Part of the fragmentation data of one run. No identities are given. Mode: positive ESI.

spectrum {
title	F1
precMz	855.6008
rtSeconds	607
311.2975 100
312.3011 31
133.0885 12
313.3045 4
287.1504 4
137.0620 4
89.0595 3
852.5418 3
177.1150 3
}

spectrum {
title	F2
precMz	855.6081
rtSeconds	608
311.2974 100
312.3014 24
133.0874 6
89.0589 5
177.1155 5
309.2825 4
313.3039 4
852.5396 4
267.2712 4
117.0928 3
}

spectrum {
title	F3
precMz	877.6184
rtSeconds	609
311.2975 100
312.2989 29
133.0872 6
873.6022 6
874.1068 6
313.3027 5
177.1120 5
874.6083 4
}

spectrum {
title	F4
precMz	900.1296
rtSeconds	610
311.2974 100
312.3010 19
133.0868 8
815.0385 6
814.5359 3
}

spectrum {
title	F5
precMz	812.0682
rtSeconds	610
311.2975 100
312.2993 21
812.0565 21
283.2615 6
133.0881 6
791.5336 5
649.4091 5
137.0618 4
417.2500 4
475.2816 4
}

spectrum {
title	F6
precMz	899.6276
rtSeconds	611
311.2973 100
312.2993 20
133.0852 7
89.0595 4
177.1110 4
243.1243 3
}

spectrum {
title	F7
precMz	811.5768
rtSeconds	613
311.2982 100
312.3002 27
283.2650 6
133.0867 6
281.2471 6
87.0463 6
267.2725 5
809.5317 4
287.1523 4
}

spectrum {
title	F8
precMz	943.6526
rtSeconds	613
311.2976 100
312.3034 21
856.0863 5
133.0868 5
177.1151 4
856.5860 4
309.2809 4
}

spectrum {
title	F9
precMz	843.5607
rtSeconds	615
843.5580 100
311.2987 54
312.3012 15
591.3861 6
87.0442 6
649.4117 5
841.0602 5
707.4552 5
765.4918 4
840.5312 4
820.5569 4
841.5884 4
117.0924 4
203.1328 3
}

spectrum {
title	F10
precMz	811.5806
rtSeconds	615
311.2975 100
312.3048 19
133.0861 14
177.1149 9
309.2823 7
312.2741 4
313.3017 4
331.1793 4
}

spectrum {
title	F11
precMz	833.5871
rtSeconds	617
311.2976 100
312.3010 31
475.2872 11
533.3306 9
133.0883 9
175.1345 8
707.4558 7
87.0448 7
200.1232 6
203.1295 6
177.1153 6
649.4147 5
765.5060 5
157.1248 5
}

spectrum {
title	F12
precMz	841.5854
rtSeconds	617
311.2971 100
312.3014 25
840.0359 23
839.5455 21
591.3803 17
475.2949 16
649.4100 13
309.2787 12
765.5030 12
707.4498 11
823.5437 11
133.0850 10
283.2628 9
157.1285 8
}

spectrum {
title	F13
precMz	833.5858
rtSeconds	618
311.2979 100
312.2974 19
133.0873 11
87.0444 9
417.2494 7
591.3677 7
475.2956 7
649.4159 6
177.1155 5
283.2639 5
157.1207 4
533.3322 4
203.1287 4
707.4686 4
}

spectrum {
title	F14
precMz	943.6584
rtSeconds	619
311.2976 100
312.2998 26
255.2352 14
133.0874 13
283.2625 12
177.1145 5
89.0608 5
855.5793 5
284.2668 4
856.0707 4
856.5910 4
227.2008 4
858.0725 4
309.2806 4
}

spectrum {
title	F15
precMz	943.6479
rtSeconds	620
311.2973 100
312.3023 22
283.2664 18
133.0867 11
255.2354 11
177.1156 8
227.2000 6
856.0706 4
284.2682 4
313.3017 4
89.0594 4
331.1797 3
}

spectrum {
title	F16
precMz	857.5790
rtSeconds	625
311.2972 100
283.2660 40
255.2330 34
856.0744 25
855.5751 23
312.3024 18
227.2019 17
133.0861 14
284.2678 11
177.1159 8
256.2368 7
89.0608 7
313.2994 5
243.1258 5
}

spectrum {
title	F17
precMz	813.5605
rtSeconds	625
311.2971 100
283.2647 52
255.2328 44
812.0475 23
312.2999 22
811.5447 20
133.0872 15
177.1126 11
227.2026 10
256.2383 10
89.0605 8
284.2747 7
243.1255 7
287.1411 5
}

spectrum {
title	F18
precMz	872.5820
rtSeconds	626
872.5801 100
311.2967 50
255.2332 21
283.2637 15
870.5715 11
312.3025 9
284.2711 9
871.0627 9
309.2781 8
533.3341 7
649.4133 7
227.2048 7
417.2508 7
475.2921 6
}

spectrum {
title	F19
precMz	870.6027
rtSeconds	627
311.2980 100
255.2331 90
283.2649 61
309.2838 42
227.2027 31
256.2352 27
133.0867 25
312.3010 24
765.4987 21
87.0455 21
533.3315 20
157.1254 20
177.1140 19
649.4077 19
}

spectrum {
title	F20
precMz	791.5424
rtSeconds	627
311.2979 100
255.2339 61
283.2661 57
133.0884 21
312.3024 20
227.2001 17
790.0387 17
789.5443 16
228.2062 14
284.2680 12
256.2375 11
89.0613 10
331.1777 8
177.1127 6
}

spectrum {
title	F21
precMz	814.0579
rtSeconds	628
311.2976 100
283.2656 60
255.2349 58
312.3003 29
811.5532 25
133.0863 22
227.2010 20
812.0540 14
284.2682 12
812.5531 11
355.0743 10
177.1138 10
309.2861 10
256.2365 9
}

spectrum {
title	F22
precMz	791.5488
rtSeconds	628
311.2964 100
283.2646 91
255.2349 84
312.2982 31
227.2053 26
284.2695 23
789.5366 18
133.0871 17
256.2346 14
790.0426 13
177.1129 9
287.1467 9
309.2812 9
375.1979 7
}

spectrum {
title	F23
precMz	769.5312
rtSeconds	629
311.2972 100
255.2336 70
283.2627 62
133.0878 22
227.2007 22
312.3035 21
284.2709 12
177.1164 12
87.0447 11
89.0611 10
768.0282 9
256.2348 8
767.5347 6
}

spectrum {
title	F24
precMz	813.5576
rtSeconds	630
311.2974 100
255.2338 54
283.2650 52
227.2023 35
312.3006 26
812.0505 20
133.0872 18
811.5520 18
284.2685 15
309.2799 13
256.2391 9
177.1115 9
299.0647 8
281.2481 7
}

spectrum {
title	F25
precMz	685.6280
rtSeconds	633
386.3447 100
384.3292 59
387.3464 23
403.3715 22
385.3311 22
401.3532 21
667.6177 16
668.6194 11
105.0710 8
404.3731 6
402.3546 5
355.3013 3
}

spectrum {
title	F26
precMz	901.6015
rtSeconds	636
901.6031 100
311.2980 39
309.2823 20
900.0994 15
281.2487 12
307.2636 9
269.2483 9
283.2634 9
899.6026 8
475.2874 8
310.2874 7
765.5022 6
312.2987 6
200.1241 6
}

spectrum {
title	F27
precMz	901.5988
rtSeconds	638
901.6044 100
311.2968 21
283.2657 20
309.2797 17
269.2484 13
133.0872 11
899.6243 8
707.4629 7
649.4162 5
417.2538 5
533.3377 5
177.1177 5
475.2895 5
897.5906 5
}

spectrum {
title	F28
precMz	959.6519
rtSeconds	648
283.2657 100
284.2682 18
133.0863 8
309.2813 7
311.2950 5
255.2345 5
89.0608 4
177.1124 4
}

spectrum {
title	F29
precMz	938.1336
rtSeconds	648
283.2658 100
284.2697 18
133.0867 10
311.2985 6
309.2824 6
177.1130 5
89.0612 4
255.2314 4
935.6169 4
87.0448 3
}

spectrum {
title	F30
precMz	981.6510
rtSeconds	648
283.2655 100
981.6379 42
284.2680 16
133.0865 10
311.2957 10
309.2822 9
177.1138 5
255.2338 5
979.1472 4
979.6512 3
}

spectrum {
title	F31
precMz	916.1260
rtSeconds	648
283.2646 100
284.2696 22
311.2954 9
133.0864 8
309.2793 5
255.2342 5
177.1138 4
89.0601 3
}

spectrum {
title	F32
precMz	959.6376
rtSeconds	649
283.2652 100
959.6257 37
284.2690 21
133.0873 10
311.2957 7
309.2820 7
255.2343 7
177.1135 6
285.2698 3
}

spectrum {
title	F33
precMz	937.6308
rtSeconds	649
283.2653 100
284.2680 21
133.0867 11
255.2352 6
311.2990 6
309.2808 5
177.1145 3
89.0601 3
}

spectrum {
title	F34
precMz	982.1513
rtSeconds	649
283.2653 100
982.1397 37
284.2687 22
309.2819 12
133.0864 9
311.2963 8
255.2327 6
177.1142 6
89.0602 5
310.2834 3
}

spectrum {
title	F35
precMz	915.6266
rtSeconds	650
283.2653 100
284.2681 20
133.0862 12
311.2969 6
255.2327 5
177.1143 4
89.0607 4
}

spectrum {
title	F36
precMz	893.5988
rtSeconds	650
283.2655 100
893.5856 29
284.2695 18
133.0860 9
311.2956 6
255.2336 5
177.1147 4
}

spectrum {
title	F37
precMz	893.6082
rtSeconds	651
283.2655 100
284.2692 18
133.0866 9
311.2971 6
255.2345 5
177.1107 3
}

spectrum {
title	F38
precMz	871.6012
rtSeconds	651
283.2651 100
284.2687 19
133.0870 9
255.2348 6
311.2983 6
177.1144 5
285.2706 3
}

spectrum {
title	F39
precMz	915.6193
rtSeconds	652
283.2652 100
284.2690 21
133.0871 10
311.2966 6
255.2335 6
89.0607 4
177.1134 4
309.2813 4
}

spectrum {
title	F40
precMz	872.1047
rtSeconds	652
283.2652 100
284.2698 19
133.0878 7
255.2342 5
89.0611 4
311.2971 4
177.1137 4
}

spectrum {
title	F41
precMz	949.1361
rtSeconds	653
283.2657 100
284.2689 21
309.2823 15
133.0876 8
311.2956 6
255.2337 5
177.1127 4
945.0928 4
945.5958 4
310.2856 4
946.0998 4
89.0615 3
}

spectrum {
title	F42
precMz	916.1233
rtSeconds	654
283.2654 100
284.2690 21
133.0881 10
311.2977 8
309.2810 6
255.2345 5
89.0612 4
285.2725 3
177.1141 3
}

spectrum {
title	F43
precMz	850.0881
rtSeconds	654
283.2654 100
284.2691 16
133.0879 10
311.2959 7
255.2326 6
89.0607 4
285.2721 3
177.1124 3
}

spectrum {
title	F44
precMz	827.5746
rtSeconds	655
283.2652 100
284.2699 20
133.0873 9
177.1139 4
89.0602 4
311.2983 4
255.2327 3
}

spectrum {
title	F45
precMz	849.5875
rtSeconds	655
283.2651 100
284.2685 19
133.0865 9
255.2338 6
311.2978 5
89.0607 5
177.1111 3
}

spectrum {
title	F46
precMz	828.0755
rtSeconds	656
283.2654 100
284.2692 19
133.0868 10
311.2983 6
255.2325 5
177.1135 4
89.0592 3
}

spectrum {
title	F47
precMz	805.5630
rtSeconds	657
283.2648 100
284.2690 21
133.0872 7
311.2968 5
255.2335 5
177.1115 3
}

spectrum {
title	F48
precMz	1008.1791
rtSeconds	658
309.2813 100
310.2847 21
133.0871 14
283.2672 14
311.2939 6
89.0604 5
177.1120 5
1004.6456 4
1005.1607 3
}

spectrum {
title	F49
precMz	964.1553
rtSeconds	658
309.2813 100
283.2653 22
310.2857 21
133.0868 11
960.6358 10
960.1264 8
284.2670 7
311.2924 5
177.1130 5
89.0613 4
961.6450 4
961.1500 4
}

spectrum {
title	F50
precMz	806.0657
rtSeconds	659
283.2649 100
284.2675 17
311.2985 7
133.0870 6
255.2349 6
89.0599 4
177.1134 3
}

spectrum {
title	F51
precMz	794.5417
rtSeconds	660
283.2654 100
284.2679 30
311.2988 10
791.5001 7
255.2327 6
133.0855 5
285.2724 4
792.0044 4
291.2334 4
790.4912 3
792.9918 3
}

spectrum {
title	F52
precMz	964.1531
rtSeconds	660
309.2810 100
310.2842 20
283.2651 14
133.0860 11
960.1336 8
177.1137 6
311.2931 5
284.2667 4
960.6428 4
961.1381 4
}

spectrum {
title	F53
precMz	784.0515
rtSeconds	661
283.2648 100
284.2691 19
133.0873 9
255.2341 9
311.2996 7
89.0609 5
177.1151 3
}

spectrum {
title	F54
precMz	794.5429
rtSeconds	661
283.2646 100
284.2677 26
311.2971 12
791.4904 8
790.9995 7
133.0873 6
255.2316 5
239.2400 4
793.0054 4
790.5005 3
285.2686 3
791.9958 3
}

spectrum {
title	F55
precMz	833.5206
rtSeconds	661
283.2647 100
833.5205 46
284.2680 21
309.2846 13
311.2990 9
177.1139 5
133.0884 5
255.2369 5
310.2805 5
89.0619 4
239.2353 4
285.2757 3
312.2987 3
}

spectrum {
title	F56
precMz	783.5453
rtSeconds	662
283.2652 100
284.2689 19
311.2997 10
133.0858 9
255.2348 9
89.0608 3
}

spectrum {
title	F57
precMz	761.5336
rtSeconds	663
283.2644 100
284.2652 16
311.2975 7
133.0835 6
255.2371 5
177.1116 5
309.2815 3
}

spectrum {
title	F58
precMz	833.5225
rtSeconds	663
283.2654 100
833.5254 51
284.2701 20
309.2812 18
133.0876 9
255.2343 8
311.2940 8
310.2827 7
89.0609 4
339.1005 4
239.2411 4
177.1125 4
287.1503 4
831.5496 4
}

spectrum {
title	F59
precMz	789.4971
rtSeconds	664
283.2647 100
789.4949 77
284.2643 22
255.2352 12
133.0854 7
239.2374 7
311.2987 6
109.0995 4
295.0697 4
177.1134 4
309.2837 4
}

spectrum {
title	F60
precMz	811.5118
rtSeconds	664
283.2661 100
811.5146 49
284.2683 15
309.2807 14
311.2948 7
251.0426 5
310.2868 5
89.0597 5
255.2331 5
808.0430 4
133.0869 4
784.0211 4
339.0874 4
383.1278 3
}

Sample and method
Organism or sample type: Leptospira
Acquired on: maXis
Study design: Three Leptospira strains were grown in two media, a minimal medium and a medium with vitamin B12, to compare their metabolite profiles. Blanks and standard mixes were run alongside the cultures.
Medium: medium with vitamin B12
Strain: Paris
Method: C18 LC-MS/MS positive mode, maXis
Project: Leptospira-media-test
Tags: Leptospira media
